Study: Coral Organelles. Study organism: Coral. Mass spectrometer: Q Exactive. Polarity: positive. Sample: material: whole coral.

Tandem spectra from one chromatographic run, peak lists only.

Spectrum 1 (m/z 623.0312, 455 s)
289.9415|0.074
290.9277|0.055
291.9369|0.048
331.9526|0.157
351.9591|0.106
353.9574|0.073
393.9694|0.228
413.9765|0.160
415.9719|0.137
455.9855|0.171
457.9844|0.071
475.9935|0.213
477.9874|0.391
478.9789|0.049
540.0055|1.000
541.0099|0.127
558.0153|0.342
623.0312|0.860

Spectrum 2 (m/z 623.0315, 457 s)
269.9371|0.081
289.9425|0.094
290.9287|0.064
331.9518|0.173
351.9500|0.079
393.9694|0.265
413.9734|0.211
415.9722|0.159
416.9533|0.069
455.9866|0.252
457.9801|0.076
475.9863|0.250
477.9902|0.470
478.9894|0.082
540.0083|1.000
541.0087|0.108
558.0193|0.319
623.0370|0.830

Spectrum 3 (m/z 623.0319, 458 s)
269.9371|0.061
289.9420|0.093
329.9564|0.057
331.9529|0.141
351.9602|0.113
373.9618|0.058
393.9677|0.278
413.9744|0.151
415.9699|0.124
455.9873|0.177
457.9848|0.077
475.9919|0.256
477.9889|0.423
478.9767|0.057
540.0057|1.000
541.0085|0.127
558.0165|0.318
623.0317|0.760

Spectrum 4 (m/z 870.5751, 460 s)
104.1084|0.500
132.1012|0.186
135.1212|0.068
184.0701|0.214
193.1172|0.053
222.8813|0.054
274.9590|0.055
278.9698|0.073
353.2558|0.057
404.7256|0.076
481.0319|0.061
539.1135|0.055
539.2204|0.056
544.3718|0.077
603.4130|0.058
735.7210|0.069
838.5140|0.055
870.5739|1.000

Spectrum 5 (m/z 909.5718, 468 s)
121.0995|0.051
146.9881|0.055
184.0736|0.517
222.1193|0.064
302.0898|0.054
369.1408|0.051
459.3051|0.293
460.3071|0.173
461.3140|0.057
473.2400|0.060
501.2381|0.229
502.2447|0.066
627.4135|0.058
755.4479|0.055
849.5497|0.071
879.5724|0.053
905.5047|0.047
909.5745|1.000

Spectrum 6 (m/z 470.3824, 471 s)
121.1049|0.079
147.1045|0.093
149.1369|0.080
165.0951|0.092
177.1323|0.395
178.1326|0.076
179.1474|0.106
181.1659|0.093
209.1534|0.298
216.9570|0.076
259.2042|0.081
293.2196|0.102
301.2529|0.090
319.1868|0.080
329.2552|0.097
361.2767|1.000
362.2739|0.234
394.2935|0.083

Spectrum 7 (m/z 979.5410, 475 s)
267.2124|0.005
331.2264|0.014
332.2318|0.014
347.0980|0.005
359.2591|0.009
360.2587|0.008
405.1352|0.021
515.2612|0.011
677.3132|0.097
678.3220|0.037
679.3215|0.009
705.2676|0.005
705.3461|0.084
706.3487|0.034
707.3541|0.009
817.4867|0.017
818.4911|0.008
979.5417|1.000

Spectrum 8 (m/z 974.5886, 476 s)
119.0873|0.207
153.0928|0.215
161.1312|0.246
163.0620|0.251
175.1500|0.225
199.1475|0.453
201.1645|0.488
203.1428|0.230
239.1813|0.248
267.2116|0.323
283.2028|0.205
285.2183|0.438
331.2253|1.000
332.2291|0.368
359.2636|0.819
405.1372|0.263
677.3137|0.591
705.3566|0.463

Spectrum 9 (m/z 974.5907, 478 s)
97.0308|0.204
119.0853|0.265
143.0826|0.291
145.0485|0.215
145.0999|0.295
155.0733|0.291
197.1383|0.271
227.1798|0.232
239.1901|0.236
267.2111|0.247
285.2220|0.258
331.2280|1.000
332.2286|0.397
333.2438|0.660
359.2657|0.707
360.2698|0.275
677.3224|0.325
705.3691|0.349

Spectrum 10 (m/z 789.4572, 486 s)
184.0730|1.000
185.0783|0.062
243.0822|0.100
515.2622|0.479
516.2594|0.196
789.4557|0.773

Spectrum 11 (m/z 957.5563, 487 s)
121.1052|0.040
187.1182|0.047
309.0124|0.061
333.2429|0.084
334.2399|0.041
335.2553|0.042
341.3348|0.047
399.2387|0.040
679.3205|0.076
681.3615|0.098
682.3231|0.047
705.3372|0.066
733.4838|0.052
790.4630|0.080
795.4801|0.042
954.6157|0.043
955.3720|0.041
957.5520|1.000

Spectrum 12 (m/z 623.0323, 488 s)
287.9448|0.058
289.9431|0.086
331.9532|0.144
351.9562|0.094
353.9555|0.067
373.9657|0.068
393.9697|0.235
413.9797|0.183
415.9727|0.195
455.9869|0.265
457.9858|0.078
475.9949|0.252
477.9879|0.443
478.9906|0.071
540.0060|1.000
541.0100|0.105
558.0171|0.402
623.0334|0.943

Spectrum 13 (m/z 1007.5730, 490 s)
145.1052|0.009
201.1627|0.009
267.2091|0.008
347.0949|0.008
359.2534|0.042
360.2620|0.016
365.0914|0.008
405.1398|0.011
543.2861|0.013
705.3472|0.180
706.3494|0.065
707.3545|0.022
731.3585|0.008
732.3591|0.008
845.5215|0.026
846.5355|0.014
1007.5726|1.000

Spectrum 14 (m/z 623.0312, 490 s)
247.9333|0.054
289.9420|0.086
290.9278|0.073
331.9541|0.119
351.9588|0.090
393.9692|0.268
395.9601|0.049
413.9769|0.148
415.9715|0.120
455.9860|0.262
457.9825|0.080
475.9902|0.222
477.9883|0.467
478.9879|0.056
540.0056|1.000
541.0106|0.130
558.0183|0.325
623.0325|0.870

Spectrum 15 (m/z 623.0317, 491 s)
287.9433|0.058
289.9424|0.119
291.9384|0.072
311.9452|0.055
331.9520|0.164
333.9465|0.059
351.9598|0.113
393.9700|0.290
413.9761|0.153
415.9728|0.173
455.9852|0.243
457.9859|0.090
475.9932|0.290
477.9897|0.373
540.0052|1.000
541.0092|0.121
558.0177|0.318
623.0325|0.746

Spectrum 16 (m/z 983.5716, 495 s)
335.2524|0.029
336.2613|0.056
347.0950|0.017
360.2617|0.019
417.2840|0.012
679.3060|0.014
681.3405|0.168
682.3438|0.062
683.3827|0.013
705.3525|0.042
706.3387|0.027
821.4673|0.017
821.5095|0.031
979.5508|0.020
980.4968|0.013
980.5553|0.026
981.5555|0.050
983.5788|1.000

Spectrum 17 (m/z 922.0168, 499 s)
129.0473|0.055
149.1084|0.055
161.0927|0.060
184.0767|0.120
193.1700|0.058
273.1071|0.060
385.2697|0.089
922.0108|1.000

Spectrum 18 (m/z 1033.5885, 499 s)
119.0879|0.011
359.2576|0.015
360.2614|0.012
385.2679|0.028
386.2781|0.026
570.3282|0.012
705.2729|0.008
705.3440|0.067
706.3442|0.035
707.3541|0.011
731.3608|0.140
732.3607|0.048
733.3869|0.008
793.4773|0.021
794.4991|0.008
871.5352|0.021
872.5310|0.012
1033.5872|1.000

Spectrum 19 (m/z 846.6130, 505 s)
104.1073|0.420
131.0713|0.046
132.1012|0.368
184.0764|0.092
418.2403|0.047
624.4548|0.046
791.4614|0.048
796.5742|0.227
797.4355|0.048
797.5716|0.102
798.5880|0.080
814.4803|0.060
814.5774|0.431
815.5847|0.220
816.5820|0.102
828.5988|0.328
829.6093|0.157
846.6113|1.000

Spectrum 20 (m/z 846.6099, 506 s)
104.1041|0.735
132.0984|0.341
161.1076|0.075
178.0998|0.105
184.0745|0.141
472.3673|0.080
624.4618|0.094
796.5882|0.436
797.5918|0.239
798.5845|0.107
814.6015|0.618
815.5865|0.254
815.6483|0.082
816.5954|0.188
828.6159|0.401
829.6136|0.250
830.6268|0.119
846.6218|1.000

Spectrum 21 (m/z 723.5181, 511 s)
183.0845|0.015
203.0553|0.019
213.1718|0.014
257.2266|0.045
272.2674|0.016
397.2306|0.038
441.2507|0.019
442.2524|0.042
639.4241|0.023
661.4708|0.018
661.5092|0.028
662.5397|0.040
663.5104|0.032
664.5042|0.021
719.4725|0.040
720.4730|0.166
721.4670|0.048
723.5201|1.000

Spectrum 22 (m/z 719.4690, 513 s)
109.1003|0.040
137.1298|0.021
187.0916|0.024
190.9005|0.028
203.0549|0.049
211.2125|0.024
284.8251|0.027
285.2387|0.097
286.2409|0.023
307.2266|0.022
333.2812|0.023
441.2489|0.117
469.2764|0.258
470.2847|0.070
491.2589|0.165
492.2597|0.037
519.3045|0.066
719.4703|1.000

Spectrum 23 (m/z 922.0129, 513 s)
138.0626|0.054
190.9036|0.124
195.0993|0.078
360.1527|0.062
473.1080|0.085
677.9697|0.073
717.4663|0.061
752.5240|0.056
795.5126|0.079
796.5076|0.106
922.0129|1.000

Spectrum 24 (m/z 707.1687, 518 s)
167.0502|0.061
206.8959|0.039
213.9913|0.042
223.0564|0.111
225.0418|0.061
242.0983|0.040
285.0223|0.071
286.9909|0.049
299.0569|0.136
300.0636|0.060
301.0561|0.090
354.9991|0.042
356.0704|0.102
357.0684|0.120
358.0569|0.044
361.0407|0.057
372.1003|0.054
707.1647|1.000

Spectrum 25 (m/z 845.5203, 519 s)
133.1014|0.063
145.0239|0.067
145.0524|0.055
162.0137|0.080
162.9053|0.067
184.0722|0.167
190.9003|0.079
285.2176|0.063
333.2361|0.055
361.2788|0.064
441.2917|0.121
492.9645|0.062
517.2756|0.112
543.2507|0.113
543.2947|0.401
569.3116|0.092
814.5703|0.061
845.5146|1.000

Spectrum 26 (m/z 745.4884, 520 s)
95.0914|0.054
145.0995|0.049
151.1562|0.039
183.0729|0.037
184.0573|0.037
190.9021|0.057
193.1961|0.060
238.2230|0.040
260.1711|0.042
269.1033|0.036
285.2350|0.118
353.1538|0.038
441.2571|0.039
469.2797|0.242
470.2789|0.072
495.2862|0.043
517.2730|0.137
745.4846|1.000

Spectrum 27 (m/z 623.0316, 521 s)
125.9904|0.074
289.9402|0.064
331.9532|0.104
351.9565|0.097
353.9518|0.056
373.9618|0.055
393.9680|0.263
413.9752|0.147
415.9708|0.172
455.9858|0.205
457.9810|0.057
475.9910|0.242
477.9893|0.349
540.0051|1.000
541.0090|0.125
558.0182|0.318
559.0220|0.059
623.0334|0.800

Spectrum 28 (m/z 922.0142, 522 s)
104.1057|0.072
118.0828|0.066
124.0588|0.051
125.0133|0.078
140.0369|0.060
160.0943|0.052
176.1535|0.054
226.8691|0.051
249.1737|0.057
278.2177|0.053
345.1492|0.055
373.9903|0.051
382.2489|0.051
399.1166|0.057
474.9355|0.053
695.4556|0.075
790.0079|0.056
922.0109|1.000

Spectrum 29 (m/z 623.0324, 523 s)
289.9421|0.066
291.9380|0.051
331.9523|0.107
351.9588|0.082
353.9539|0.070
393.9695|0.254
413.9750|0.138
415.9705|0.130
455.9848|0.192
457.9799|0.053
475.9929|0.207
477.9872|0.384
494.0046|0.054
540.0041|1.000
541.0054|0.133
558.0163|0.384
559.0117|0.046
623.0303|0.901

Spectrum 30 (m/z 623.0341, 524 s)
269.9387|0.043
289.9409|0.087
329.9610|0.047
331.9556|0.113
351.9586|0.099
353.9545|0.052
393.9713|0.257
413.9774|0.161
415.9723|0.158
455.9853|0.205
457.9820|0.090
475.9922|0.206
477.9877|0.359
478.9898|0.054
540.0043|1.000
541.0080|0.119
558.0168|0.307
623.0313|0.895
